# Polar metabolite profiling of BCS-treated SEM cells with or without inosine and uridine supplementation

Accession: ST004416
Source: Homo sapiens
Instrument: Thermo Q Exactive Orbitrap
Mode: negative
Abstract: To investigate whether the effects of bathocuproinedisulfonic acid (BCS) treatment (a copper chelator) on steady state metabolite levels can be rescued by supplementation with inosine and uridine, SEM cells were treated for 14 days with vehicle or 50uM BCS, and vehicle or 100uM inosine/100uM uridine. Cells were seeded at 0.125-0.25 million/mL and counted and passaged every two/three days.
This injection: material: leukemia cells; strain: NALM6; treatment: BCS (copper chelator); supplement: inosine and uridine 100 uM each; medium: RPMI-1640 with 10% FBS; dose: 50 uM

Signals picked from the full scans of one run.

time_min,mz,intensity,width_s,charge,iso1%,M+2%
13.02,337.041,1.1e7,15,1,12,3
13.12,320.062,1.5e7,14,1,12,2
13.12,302.052,6.6e6,14,1,12,2
13.32,289.020,4.1e6,17,1,12,2
13.76,347.026,1.0e7,19,1,13,3
13.99,173.105,9.8e6,25,1,7,-
13.99,131.084,2.3e6,24,1,6,-
13.99,129.021,2.1e6,82,-,-,-
14.13,94.981,4.0e6,17,-,-,-
14.51,94.981,3.8e6,13,-,-,-
15.07,411.963,5.1e6,25,-,-,-
15.09,94.981,3.8e6,40,-,-,-
15.13,410.960,3.1e7,25,-,-,-
15.13,412.954,2.6e6,25,1,17,2
15.75,94.981,3.4e6,5,-,-,-
16.07,94.981,3.8e6,8,-,-,-
16.37,94.981,3.7e6,8,-,-,-
16.63,94.981,3.7e6,13,-,-,-
17.28,94.981,3.7e6,16,-,-,-
17.38,94.981,3.6e6,5,-,-,-
